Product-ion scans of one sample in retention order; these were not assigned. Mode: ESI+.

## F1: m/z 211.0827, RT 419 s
```
84.960; 5
167.060; 4
169.076; 31
170.080; 4
185.071; 7
192.069; 4
193.076; 100
194.079; 15
```

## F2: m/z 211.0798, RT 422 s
```
84.960; 5
167.060; 3
169.076; 30
170.080; 4
185.071; 6
192.069; 5
193.076; 100
194.080; 14
```

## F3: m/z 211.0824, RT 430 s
```
84.960; 5
169.076; 30
170.080; 5
185.072; 6
192.068; 5
193.076; 100
194.080; 14
```

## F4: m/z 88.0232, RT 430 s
```
55.980; 10
57.935; 11
60.958; 9
70.065; 100
71.068; 19
72.938; 57
73.028; 8
80.993; 24
81.044; 7
81.937; 30
82.997; 9
84.960; 8
84.975; 13
86.060; 19
```

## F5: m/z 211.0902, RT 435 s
```
84.960; 2
167.061; 1
169.076; 15
170.080; 2
185.071; 3
192.068; 3
193.076; 45
194.079; 7
211.087; 100
```

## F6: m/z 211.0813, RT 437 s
```
84.960; 6
169.076; 34
170.080; 4
185.071; 6
192.068; 5
193.076; 100
194.079; 16
```

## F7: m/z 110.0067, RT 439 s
```
55.934; 29
56.965; 67
67.043; 10
68.982; 100
69.044; 9
70.979; 13
71.941; 13
72.937; 14
75.011; 11
78.984; 12
78.995; 19
82.064; 12
82.981; 44
83.049; 10
86.992; 60
87.006; 10
87.993; 10
90.948; 43
95.088; 10
96.989; 16
97.990; 14
99.948; 82
```

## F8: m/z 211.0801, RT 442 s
```
84.960; 6
169.076; 31
170.079; 4
185.071; 6
192.069; 6
193.076; 100
194.080; 17
```

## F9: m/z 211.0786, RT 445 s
```
84.960; 6
169.076; 33
170.080; 5
185.071; 6
192.068; 5
193.076; 100
194.080; 17
```

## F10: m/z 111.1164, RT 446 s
```
55.980; 21
56.965; 66
60.960; 11
68.982; 100
69.983; 16
70.066; 9
70.982; 9
72.937; 64
81.937; 14
82.014; 22
82.980; 77
84.011; 15
84.960; 15
86.993; 38
87.003; 16
90.947; 22
96.990; 23
99.948; 65
100.944; 13
101.010; 9
105.003; 15
108.958; 43
```

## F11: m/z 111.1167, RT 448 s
```
55.981; 18
56.964; 82
60.957; 28
65.038; 31
68.982; 87
69.981; 26
70.981; 17
72.937; 100
74.975; 17
78.996; 17
82.015; 18
82.980; 57
86.994; 78
87.004; 18
88.989; 16
90.947; 27
95.953; 20
96.989; 38
97.993; 15
99.948; 55
99.971; 14
108.958; 19
```

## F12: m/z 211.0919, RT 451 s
```
84.960; 6
167.060; 3
169.076; 31
170.080; 4
185.071; 6
192.068; 5
193.076; 100
194.080; 17
```

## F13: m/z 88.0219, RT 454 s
```
55.935; 8
55.982; 10
56.964; 76
57.935; 9
58.064; 9
67.976; 13
70.065; 100
71.044; 8
71.069; 8
72.936; 52
76.936; 10
78.984; 9
79.941; 7
81.937; 9
82.981; 43
86.061; 10
```

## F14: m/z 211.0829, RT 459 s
```
84.960; 3
167.061; 1
169.076; 13
170.080; 2
185.071; 3
192.069; 2
193.076; 41
194.080; 7
211.087; 100
```

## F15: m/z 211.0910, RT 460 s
```
84.960; 2
167.061; 1
169.076; 15
170.080; 2
185.071; 3
192.068; 2
193.076; 44
194.080; 7
211.087; 100
```

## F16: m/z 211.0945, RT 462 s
```
84.960; 5
167.061; 4
169.076; 31
170.079; 5
185.071; 6
192.069; 6
193.076; 100
194.080; 15
```

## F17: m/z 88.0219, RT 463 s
```
55.934; 15
55.979; 11
56.965; 38
58.968; 9
60.957; 11
61.026; 7
61.078; 7
65.039; 11
65.964; 13
70.065; 100
71.068; 13
72.045; 9
72.937; 34
74.936; 10
78.984; 18
80.941; 18
81.937; 29
82.013; 10
82.980; 30
83.983; 7
84.045; 9
```

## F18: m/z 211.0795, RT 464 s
```
84.960; 6
169.076; 29
170.080; 4
185.072; 7
192.069; 5
193.076; 100
194.080; 13
```

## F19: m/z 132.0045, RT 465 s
```
56.965; 38
60.987; 29
62.982; 38
72.937; 12
78.997; 54
80.993; 100
82.980; 17
84.960; 12
86.096; 47
88.014; 24
88.952; 16
88.981; 20
90.988; 22
97.008; 14
98.975; 14
99.004; 72
104.008; 23
108.989; 33
116.931; 23
118.984; 38
122.019; 43
126.998; 23
```

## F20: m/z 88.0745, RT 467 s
```
55.934; 9
55.980; 10
56.964; 40
60.987; 11
65.039; 17
68.951; 13
70.065; 44
71.067; 10
72.043; 10
72.937; 59
72.998; 8
74.975; 11
78.995; 11
79.940; 8
80.941; 8
81.938; 17
82.980; 62
84.959; 20
88.076; 100
```

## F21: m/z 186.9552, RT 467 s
```
72.936; 25
74.952; 17
84.960; 100
88.953; 12
90.948; 47
97.969; 62
97.993; 15
99.987; 16
105.935; 21
107.951; 36
113.963; 18
114.972; 25
117.935; 15
117.947; 16
118.063; 16
118.943; 83
119.950; 23
124.966; 15
128.940; 14
131.974; 19
133.035; 19
165.013; 14
```

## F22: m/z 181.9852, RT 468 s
```
56.942; 14
56.964; 6
84.960; 66
97.969; 100
97.992; 10
111.968; 8
113.964; 23
115.957; 7
115.979; 12
116.949; 10
116.972; 6
121.066; 10
134.943; 8
140.960; 20
150.956; 6
156.973; 11
158.970; 22
159.971; 10
164.973; 9
174.987; 15
176.981; 40
177.979; 9
```

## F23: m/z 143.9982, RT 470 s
```
60.987; 5
62.929; 7
62.982; 48
64.978; 10
72.936; 6
78.997; 22
80.993; 64
84.960; 21
88.992; 10
90.988; 22
91.055; 23
97.008; 8
99.004; 30
104.009; 73
106.005; 14
113.963; 9
117.058; 5
118.065; 27
118.942; 11
118.996; 5
122.019; 100
124.015; 41
```

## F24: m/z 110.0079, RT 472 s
```
55.934; 26
56.965; 82
65.039; 15
66.020; 20
67.054; 14
68.982; 85
70.983; 14
71.930; 19
72.936; 41
77.039; 23
78.983; 14
82.014; 20
82.939; 15
82.981; 39
84.017; 21
86.005; 16
86.993; 39
87.004; 23
87.997; 15
95.953; 25
99.948; 100
105.005; 20
```

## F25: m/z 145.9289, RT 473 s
```
60.987; 40
62.982; 58
64.978; 26
72.938; 9
78.997; 22
80.993; 69
82.991; 9
84.960; 39
88.982; 9
88.993; 14
90.988; 31
91.054; 27
92.057; 8
99.004; 44
100.999; 17
104.009; 93
106.004; 28
118.065; 50
118.995; 13
122.019; 100
124.015; 86
134.011; 7
```

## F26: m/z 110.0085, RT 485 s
```
55.935; 11
55.981; 12
56.965; 25
57.935; 6
60.986; 9
65.039; 11
68.982; 100
70.980; 17
72.937; 28
78.986; 5
81.057; 5
81.938; 8
82.981; 15
86.993; 59
90.948; 29
96.989; 15
97.953; 9
98.977; 13
99.948; 42
100.943; 8
105.004; 10
107.950; 11
```

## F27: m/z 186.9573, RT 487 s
```
55.935; 19
69.044; 11
70.981; 14
72.937; 32
73.011; 15
74.952; 36
84.960; 100
90.947; 60
96.090; 10
97.969; 45
100.945; 20
113.965; 27
115.972; 10
117.932; 14
117.979; 14
118.941; 51
119.950; 18
128.940; 16
135.943; 16
136.954; 27
144.068; 18
159.971; 12
```

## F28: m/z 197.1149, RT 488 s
```
55.934; 18
72.937; 22
72.986; 16
74.931; 18
82.013; 16
84.959; 25
98.060; 15
106.992; 71
110.009; 68
114.972; 100
117.935; 26
124.967; 36
125.002; 38
128.020; 45
131.004; 13
135.945; 41
140.958; 29
156.961; 16
158.970; 48
174.981; 26
176.981; 67
194.990; 14
```

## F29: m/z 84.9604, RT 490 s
```
54.985; 12
56.965; 100
60.957; 14
60.988; 27
62.982; 38
65.965; 14
67.016; 15
68.048; 17
70.064; 14
75.025; 13
78.997; 16
80.992; 38
81.939; 15
82.013; 31
84.960; 36
```

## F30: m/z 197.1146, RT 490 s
```
68.982; 10
72.081; 8
72.987; 9
82.013; 12
84.960; 8
90.948; 15
106.992; 41
110.008; 42
112.977; 14
114.972; 100
116.976; 23
117.934; 23
124.966; 8
128.019; 39
128.950; 19
135.945; 11
156.961; 20
158.970; 21
168.967; 14
174.977; 9
176.980; 42
194.992; 8
```

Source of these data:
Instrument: maXis
Run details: run type: blank
Dataset: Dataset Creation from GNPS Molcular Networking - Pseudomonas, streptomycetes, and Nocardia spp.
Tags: paired omics, Pseudomonas, Nocardia, Streptomycetes
